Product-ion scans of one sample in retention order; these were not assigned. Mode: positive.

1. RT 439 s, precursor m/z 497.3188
133.085	7
155.008	6
437.204	10
481.260	7
494.313	12
495.316	9
497.319	100

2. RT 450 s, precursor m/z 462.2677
126.022	3
181.033	5
208.043	38
209.044	7
210.042	6
215.174	4
444.257	92
445.263	28
446.260	6
462.267	100

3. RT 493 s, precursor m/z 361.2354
360.363	39
361.233	100
361.360	8

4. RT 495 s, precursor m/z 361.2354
360.361	33
361.234	100
361.289	4
361.367	12

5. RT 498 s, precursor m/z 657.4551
628.401	2
657.456	100

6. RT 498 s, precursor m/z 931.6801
204.084	8
475.318	4
477.334	100
478.337	38
479.349	15
480.352	4
495.346	16
496.343	5
850.675	11
851.687	8

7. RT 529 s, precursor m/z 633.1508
223.063	6
225.046	7
264.267	7
281.051	6
299.065	7
301.060	7
356.070	8
357.066	21
358.063	6
633.149	100

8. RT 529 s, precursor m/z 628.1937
223.063	46
225.042	25
285.008	38
299.062	34
355.070	100
356.070	29
359.029	25
371.097	18
625.393	30
626.400	16

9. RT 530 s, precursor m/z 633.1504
223.061	13
225.040	11
264.266	21
269.001	6
287.003	6
299.066	7
356.070	13
357.071	19
358.067	6
633.149	100

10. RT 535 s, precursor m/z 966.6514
254.213	2
255.218	2
945.677	3
964.630	2
966.648	100

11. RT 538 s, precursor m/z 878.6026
254.211	3
255.216	2
264.268	1
298.237	1
299.239	1
857.617	1
878.598	100

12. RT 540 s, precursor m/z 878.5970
254.210	3
264.270	1
878.597	100

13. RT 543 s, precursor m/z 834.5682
266.279	3
282.278	2
283.022	3
348.288	2
361.233	2
575.529	3
650.638	4
651.654	3
776.544	2
834.569	100

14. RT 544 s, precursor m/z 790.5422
144.071	1
184.073	1
254.212	2
255.213	1
339.305	1
606.624	1
790.545	100

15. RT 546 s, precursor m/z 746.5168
462.267	1
463.269	1
645.483	1
743.453	2
746.518	100

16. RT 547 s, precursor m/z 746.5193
145.064	1
184.074	1
186.013	1
417.229	1
462.260	1
463.281	1
743.464	2
746.517	100

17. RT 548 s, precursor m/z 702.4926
86.095	1
124.999	1
184.073	33
184.895	1
185.074	1
321.218	1
449.289	1
702.491	100

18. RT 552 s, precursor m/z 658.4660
610.572	2
621.447	1
655.479	1
656.568	3
658.466	100

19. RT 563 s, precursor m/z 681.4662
177.163	4
262.254	4
317.208	4
342.775	4
538.520	24
539.519	10
540.525	4
664.619	6
679.540	5
681.473	100

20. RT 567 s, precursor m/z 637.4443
252.265	7
264.270	100
265.271	20
282.280	18
336.308	6
601.426	9
602.431	7
618.621	12
635.144	12
637.445	65

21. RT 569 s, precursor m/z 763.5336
321.240	3
763.535	100

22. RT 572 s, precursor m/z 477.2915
91.056	10
147.117	7
253.042	100
254.048	13
271.055	6
309.105	52
310.109	11
365.169	23
366.169	6
477.287	11

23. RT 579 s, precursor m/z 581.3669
158.963	4
299.140	10
302.222	4
581.366	100

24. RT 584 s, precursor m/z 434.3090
151.075	4
167.070	11
177.093	4
184.889	5
434.308	100

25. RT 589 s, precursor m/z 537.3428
85.103	3
242.849	3
281.293	3
282.281	31
283.272	6
284.286	7
299.301	10
497.274	3
499.277	8
537.339	100

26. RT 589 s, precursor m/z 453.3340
184.886	3
187.036	100
188.039	15
205.043	6
450.291	18
451.297	7
453.331	8

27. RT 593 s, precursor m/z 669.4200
264.268	6
298.279	4
300.292	6
311.300	4
650.638	5
669.419	100

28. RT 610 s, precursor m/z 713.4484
165.091	6
265.251	7
282.278	15
497.277	7
627.490	6
694.672	12
696.685	7
710.534	23
711.531	31
713.443	100

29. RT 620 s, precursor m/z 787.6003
175.039	5
187.036	100
188.040	11
217.122	5
361.232	3
423.327	4
623.554	10
785.572	17
786.047	7
787.597	48

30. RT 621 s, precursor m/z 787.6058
175.034	4
187.036	100
188.041	8
216.925	4
623.549	9
624.553	6
672.629	3
785.583	22
786.048	12
787.597	60

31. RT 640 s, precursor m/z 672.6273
158.964	3
651.649	4
669.318	3
669.419	100
669.530	3
670.420	57
670.548	3
672.626	89

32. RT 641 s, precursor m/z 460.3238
158.962	9
194.027	11
195.033	9
460.324	100

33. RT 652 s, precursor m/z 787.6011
124.086	14
125.084	3
187.036	100
188.039	15
205.046	5
623.553	15
624.553	3
787.599	59

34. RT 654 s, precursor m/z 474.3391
208.041	10
209.047	6
471.336	3
472.338	2
474.339	100

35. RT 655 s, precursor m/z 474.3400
208.041	13
209.050	8
210.037	1
210.058	1
211.045	1
471.329	1
474.340	100

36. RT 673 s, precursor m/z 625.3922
331.953	3
393.970	4
455.988	3
477.989	4
540.007	15
541.014	3
558.015	4
622.029	100
623.031	22
625.392	42

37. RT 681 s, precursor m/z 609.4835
327.227	100
328.230	21
609.482	45

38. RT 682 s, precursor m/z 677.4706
327.227	100
328.232	15
329.236	3
609.485	94
610.489	44
611.499	7

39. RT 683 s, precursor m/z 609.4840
327.227	100
328.233	16
609.481	32

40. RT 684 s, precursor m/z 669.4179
327.226	22
328.230	2
364.335	2
609.483	16
610.488	8
669.419	100

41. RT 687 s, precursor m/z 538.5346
256.264	3
281.296	20
282.278	100
283.283	21
299.307	16
300.309	5
499.284	2

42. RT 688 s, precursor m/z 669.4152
158.963	2
226.949	2
280.257	2
327.226	9
328.237	3
609.484	13
610.473	4
667.415	3
669.418	100

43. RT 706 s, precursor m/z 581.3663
331.171	2
578.534	5
578.647	2
579.349	2
579.535	3
581.366	100

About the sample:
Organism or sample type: Homo sapiens
Mass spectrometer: maXis
Preparation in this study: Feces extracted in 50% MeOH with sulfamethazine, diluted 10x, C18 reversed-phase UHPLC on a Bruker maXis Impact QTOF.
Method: C18 RP-UHPLC, Bruker maXis Impact
Treatment: with buffer
Extract: 50% methanol
Material: feces
Clinical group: HIV infection with opioid and methamphetamine addiction
Dataset: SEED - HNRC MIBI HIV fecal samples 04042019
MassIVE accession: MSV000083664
